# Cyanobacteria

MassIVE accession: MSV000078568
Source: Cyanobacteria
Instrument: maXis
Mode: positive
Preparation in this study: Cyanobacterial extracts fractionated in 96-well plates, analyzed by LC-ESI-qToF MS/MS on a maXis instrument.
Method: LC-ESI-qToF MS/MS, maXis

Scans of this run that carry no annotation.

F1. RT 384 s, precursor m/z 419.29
419.28:999 419.18:280 417.23:80 417.70:38 300.92:36 144.07:30 170.16:30 405.41:30 145.94:29 339.94:29 378.52:28 123.04:27 310.42:27 322.21:27 135.05:26 217.92:26 370.46:26 387.16:26 224.19:25 315.10:25 395.91:25 152.04:25 275.16:25 350.90:24 187.15:23 247.13:23 252.98:22 324.99:22 297.05:22 358.15:22 251.03:21 298.06:21 311.20:21 333.15:21 341.17:21 361.02:21

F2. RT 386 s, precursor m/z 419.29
419.28:999 419.18:379 226.95:84 350.89:54 417.26:52 418.93:43 112.05:42 317.02:41 326.87:41 398.10:40 271.03:38 365.15:37 364.27:36 152.07:35 309.12:35 408.38:35 268.26:34 404.19:34 397.03:34 268.96:33 314.91:33 301.14:32 343.22:32 371.91:32 394.45:31 129.05:31 387.88:31 155.07:30 339.09:30 319.19:29 388.42:29 194.93:28 258.66:28 285.81:28 344.31:28 345.89:28

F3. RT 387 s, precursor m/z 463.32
463.30:999 301.14:171 419.17:122 437.17:116 401.17:112 438.69:112 319.57:110 400.12:110 247.51:108 183.11:106 295.23:104 226.95:102 363.17:100 415.95:100 416.84:100 127.03:98 333.21:98 337.17:98 442.20:98 460.38:98 461.27:96 401.03:92 155.07:88 345.08:88 377.26:86 297.21:84 436.66:84 255.00:82 421.16:82 403.34:80 447.83:80 294.04:78 385.22:78 460.76:78 193.13:74 330.89:74

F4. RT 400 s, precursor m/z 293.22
264.14:999 220.11:965 293.23:931 168.08:819 291.20:717 226.95:589 273.22:487 169.09:444 208.11:444 105.07:418 106.13:410 168.11:393 288.60:384 115.06:376 139.04:376 167.05:376 171.11:376 232.02:376 259.21:367 126.03:359 150.03:350 160.14:341 140.05:333 214.92:333 112.02:316 246.11:316 195.11:299 291.24:299 293.12:299 236.14:256

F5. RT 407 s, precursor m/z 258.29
258.28:999 256.27:164 98.40:77 161.14:77 197.97:76 212.99:73 255.49:71 122.06:67 173.92:67 193.00:67 258.13:67 123.07:65 85.53:64 103.08:64 168.39:63 194.03:63 195.62:62 111.24:59 202.07:59 188.02:58 190.20:56 158.33:55 218.90:55 256.16:55 107.97:52 200.22:51 141.67:50 171.56:50 215.04:50 214.59:48 163.14:47 210.16:47

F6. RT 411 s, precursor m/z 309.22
309.21:999 307.23:136 232.93:122 307.11:99 59.61:88 100.19:87 231.10:82 264.14:78 309.00:78 309.29:78 221.15:76 270.94:72 226.95:70 242.92:70 252.90:67 257.20:66 307.18:66 309.13:66 101.90:64 245.10:63 165.13:61 289.70:61 78.86:60 267.21:60 161.01:58 218.88:58 240.20:58 219.08:57 195.10:55 260.09:55 249.91:52 272.87:52 253.18:48 307.16:43

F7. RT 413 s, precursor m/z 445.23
340.14:999 341.15:330 445.25:220 273.11:78 366.10:70 445.32:64 215.16:63 415.24:61 330.18:60 226.96:59 166.15:58 170.21:58 219.07:56 310.60:56 249.08:55 333.13:55 315.12:54 336.66:54 248.21:51 342.15:51 389.19:51 332.19:50 340.08:50 344.21:50 243.13:49 261.15:49 273.04:49 341.20:49 228.67:48 329.18:48 345.24:48 443.33:48 222.11:46 385.18:46 141.86:45 271.12:45

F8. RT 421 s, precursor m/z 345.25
345.24:999 343.22:271 320.90:79 131.09:75 147.12:75 172.12:75 345.10:75 229.03:73 109.10:68 119.08:68 195.06:67 221.11:67 299.16:67 241.19:65 279.19:65 300.91:65 323.02:62 345.34:62 215.11:61 248.17:61 313.22:61 287.25:59 325.21:59 327.20:59 270.27:56 112.05:55 135.05:55 242.12:55 252.98:55 265.93:55 345.15:55 139.39:53 218.12:53

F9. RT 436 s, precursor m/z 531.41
531.38:999 488.15:118 515.17:109 210.06:103 219.14:93 301.17:91 460.79:91 528.25:87 529.32:87 326.90:84 259.17:82 424.89:82 226.96:78 431.92:78 191.10:73 361.20:70 427.28:70 345.19:68 437.08:68 463.18:66 528.37:66 242.91:64 407.19:64 460.89:64 481.22:64 310.05:62 470.13:62 531.21:54 529.14:43

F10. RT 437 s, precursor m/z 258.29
258.28:999 256.27:123 175.11:115 178.98:73 256.05:73 149.02:71 211.77:71 87.11:70 88.98:67 191.06:67 163.07:66 177.11:62 194.61:62 112.49:57 191.14:56 243.14:56 258.11:55 249.86:53 154.16:52 189.16:52 180.98:51 190.13:49 147.08:48 162.40:48 215.25:48 258.19:47

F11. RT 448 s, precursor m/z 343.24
343.22:999 341.26:103 158.96:63 286.31:63 341.15:61 271.11:59 252.05:56 271.16:54 341.20:54 220.97:53 326.02:53 213.12:52 303.23:52 118.09:51 299.97:50 223.87:48 241.92:48 269.21:48 341.35:47 230.94:46 160.65:45 321.97:45 102.35:44 340.92:44 235.13:42 248.93:42 248.39:40 296.16:40 301.06:39

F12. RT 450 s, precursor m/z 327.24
327.23:999 286.31:101 325.23:92 269.94:64 247.23:61 267.17:58 181.16:57 323.89:57 232.48:56 248.90:56 163.86:55 198.92:55 307.12:55 242.46:54 202.16:53 128.12:52 325.16:52 192.26:50 273.14:49 79.46:48 213.13:48 311.21:48 201.17:47 245.08:47 251.10:47 159.67:46 302.90:46 271.18:45 327.17:45 214.92:44 249.01:44 316.46:42 220.91:41 273.22:41 250.94:40 253.23:40

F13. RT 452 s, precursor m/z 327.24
327.23:999 325.22:123 287.31:26 286.31:26 151.95:23 60.04:22 183.73:21 327.16:21 232.93:19 290.98:18 249.08:18 249.11:18 69.06:17 260.94:17 208.12:17 214.00:16 242.09:16 279.02:16 185.02:16 278.91:16 320.10:16 327.38:15 93.56:15 147.04:15 171.10:15 171.87:15 325.62:15 58.68:14 95.08:14 102.60:14 280.27:14 161.09:14 300.82:14 319.93:14 325.16:12

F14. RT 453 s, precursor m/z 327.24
327.23:999 325.21:326 286.31:145 267.14:45 320.92:45 247.17:43 254.02:43 253.13:40 297.18:39 185.13:38 244.93:38 271.17:38 278.54:38 134.20:37 271.96:37 79.69:35 187.00:35 252.93:35 285.29:35 207.06:34 268.26:33 289.13:33 220.02:32 205.58:31 289.06:31 139.86:30 261.23:30 229.12:29 325.15:29

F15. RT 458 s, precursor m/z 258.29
256.26:999 258.28:950 248.66:74 112.33:66 165.13:66 237.09:65 131.08:62 203.14:62 109.09:60 228.86:60 258.24:56 86.77:55 101.55:55 234.44:55 246.68:55 65.94:54 213.60:54 217.12:54 61.13:52 146.30:52 169.73:52 133.10:51 189.02:51 195.42:51 97.99:50 100.91:50 128.67:50 158.11:50 175.15:50 243.14:50 88.08:49 117.89:49 130.12:49 219.21:49 256.15:49 258.17:49

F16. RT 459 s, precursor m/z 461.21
461.19:999 443.18:819 444.18:470 356.12:152 219.09:97 158.96:94 358.11:89 445.18:82 393.23:81 161.13:68 457.22:66 265.05:63 365.19:63 156.10:62 357.08:62 221.10:61 352.99:59 442.33:59 288.93:57 461.38:57 357.13:56 459.31:56 186.93:54 311.99:54 346.09:54 375.23:54 354.31:53 444.86:53 226.04:52 429.30:52 461.34:52 293.06:51 424.73:51 372.81:49 415.18:49 160.99:48

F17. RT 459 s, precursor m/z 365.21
325.21:999 365.19:763 343.23:389 326.22:216 344.23:114 327.22:84 188.90:71 199.15:65 287.31:65 237.01:64 305.21:62 111.59:60 158.96:60 294.50:60 325.73:58 333.15:55 197.95:51 344.26:51 129.02:50 187.03:49 226.48:49 302.57:49 158.46:47 326.17:47 149.13:46 280.89:46 315.86:46 339.97:46 318.88:45 327.47:45 345.21:45 365.08:45 109.10:44 229.21:44 233.95:44 249.18:44

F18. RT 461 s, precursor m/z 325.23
325.21:999 240.62:72 255.09:70 265.18:66 323.21:64 259.92:62 181.99:60 249.99:60 315.11:59 265.04:56 252.05:54 67.94:52 286.30:51 277.09:50 287.30:50 297.29:50 323.15:49 167.76:46 323.25:46 68.53:45 156.91:45 180.10:45 322.35:45

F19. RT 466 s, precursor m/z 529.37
529.35:999 397.27:316 527.32:190 497.32:184 329.21:172 229.12:112 330.21:110 261.15:107 413.27:107 343.22:104 243.14:100 158.08:98 410.27:98 336.98:94 427.25:92 400.79:88 463.89:86 395.26:85 357.24:83 411.24:83 427.32:83 429.24:83 441.25:77 527.36:77 206.13:76 259.16:74 398.28:74 191.10:73 313.21:73 346.28:73 426.29:73 454.31:73 461.79:73 231.15:71 312.20:71 526.32:71

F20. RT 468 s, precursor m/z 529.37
529.35:999 229.12:327 329.21:322 297.18:270 498.33:169 379.26:163 397.27:153 497.33:143 271.17:138 480.31:114 345.24:107 328.17:99 191.11:96 160.08:91 343.27:91 124.05:88 125.10:88 334.82:88 227.97:86 259.16:86 135.04:85 479.31:85 358.62:83 509.37:83 441.31:81 495.35:81 169.10:80 224.17:80 328.22:78 114.06:76 261.11:76 312.21:76 371.27:76 430.26:76 511.33:76 193.08:75

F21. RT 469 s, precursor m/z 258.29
258.28:999 256.26:126 109.10:90 217.06:67 147.12:63 168.14:61 132.40:59 227.13:57 256.18:55 113.06:54 249.42:54 162.56:53 186.14:52 184.10:51 204.70:51 189.17:50 236.13:50 182.42:49 187.11:49 82.68:48 91.45:48 195.13:48 149.13:47 143.08:46 157.08:46 88.97:43 191.04:43 240.27:43 121.10:42 169.10:42 185.17:41 135.08:39 236.08:39 258.12:39 256.30:38

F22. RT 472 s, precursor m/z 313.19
313.18:999 229.10:125 313.27:96 207.19:91 302.89:87 109.11:86 311.19:84 283.35:83 283.24:76 180.51:74 181.20:73 265.15:71 58.85:69 131.32:69 113.05:68 201.05:68 226.95:66 311.25:66 85.69:64 159.12:64 232.93:64 251.12:64 231.91:63 296.02:61 157.10:59 161.13:59 193.03:59 243.35:59 264.15:59

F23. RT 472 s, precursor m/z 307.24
307.22:999 259.24:420 305.24:211 305.16:131 287.23:115 177.16:98 260.16:75 136.13:72 239.60:72 129.05:71 187.64:67 185.13:66 149.13:64 171.98:64 251.13:61 123.08:60 181.12:60 217.17:60 260.25:60 95.08:58 121.10:55 261.90:55 288.24:55 93.07:54 52.40:53 203.18:53 269.21:53 192.94:50 249.14:50 155.06:49 186.10:49 105.07:48 267.15:48 157.01:47 183.37:45 205.08:45

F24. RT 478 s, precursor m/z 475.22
475.20:999 475.32:135 200.95:126 266.19:97 378.97:92 431.93:92 95.09:84 457.24:84 226.96:80 309.20:80 389.12:77 322.25:72 437.28:71 252.09:69 336.94:69 451.14:67 405.15:66 473.44:66 186.14:62 319.22:62 433.13:62 442.42:62 278.89:61 372.96:61 460.28:61 473.30:61 345.28:59 434.98:59 121.10:57 269.23:57 315.20:57 319.93:57 323.18:57 363.13:57 443.17:57 469.16:52

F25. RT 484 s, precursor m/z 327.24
327.23:999 286.31:178 287.31:154 325.21:150 325.27:149 325.16:130 325.23:120 327.10:118 327.19:111 158.96:96 290.12:96 138.91:92 268.27:92 315.71:91 207.96:89 221.92:89 241.04:89 327.38:87 236.98:80 297.20:80 128.96:78 180.95:78 215.95:74 245.90:74 285.28:72 120.99:71 179.10:65 239.15:65 256.09:65 193.96:63 294.27:63 325.11:60

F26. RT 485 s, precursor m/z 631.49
327.23:999 345.24:551 328.23:244 325.26:134 631.47:111 226.95:90 331.23:81 241.50:75 288.93:74 329.24:65 396.92:61 259.67:60 430.91:59 356.91:56 307.74:55 331.20:54 325.10:48 505.31:48 532.38:48 567.31:48 207.49:46 310.79:46 362.93:46 342.95:45 499.13:45 180.70:44 220.93:44 280.07:44 372.89:44 544.31:44 158.97:43 235.42:42 327.10:42 378.84:42 329.16:40 503.30:40

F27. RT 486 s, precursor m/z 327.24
327.23:999 325.27:59 325.17:46 286.31:30 123.12:23 325.11:22 234.63:22 326.87:22 285.28:21 327.10:21 131.55:21 327.14:21 304.07:21 97.11:20 141.12:20 327.18:20 269.44:19 293.05:18 92.30:18 286.58:18 291.25:18 197.98:18 190.43:17 262.23:17 299.87:17 303.29:17 243.90:16 267.35:16 219.93:15 116.84:15 137.12:15 192.95:15 221.34:15

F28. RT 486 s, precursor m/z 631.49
327.23:999 328.23:373 345.24:234 631.47:141 346.24:87 158.97:70 325.27:57 329.24:40 327.28:38 327.31:38 392.23:36 444.18:34 492.90:34 230.31:33 309.07:32 251.21:31 178.86:30 361.01:30 105.07:30 226.95:30 244.86:30 284.24:30 362.92:30 631.28:30 177.67:29 193.18:29 132.64:28 328.17:28 377.15:28 432.13:28 484.22:28 329.15:27 392.89:27 628.89:27 368.25:26 467.33:26

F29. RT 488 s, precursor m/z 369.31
327.23:999 369.24:599 369.29:227 345.24:168 329.23:98 328.23:88 294.15:69 101.45:67 218.70:57 299.16:57 300.19:56 369.34:55 123.11:51 366.90:51 301.21:50 346.24:50 329.18:48 342.90:48 369.42:48 369.39:46 119.58:45 312.89:45 324.40:43 338.13:42 367.24:42 369.12:42 206.18:41 335.14:40 337.02:40 367.17:27

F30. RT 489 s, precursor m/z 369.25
369.24:999 327.23:563 328.23:404 369.29:240 345.24:155 367.25:113 346.24:101 148.87:92 302.14:81 180.90:80 369.47:78 99.96:74 256.96:68 311.25:68 329.24:68 158.00:63 103.10:62 268.64:62 282.92:62 326.98:62 161.10:60 215.63:60 305.05:60 308.94:60 369.17:60 195.11:56 321.13:56 328.35:56 307.39:54 369.36:54 266.85:53
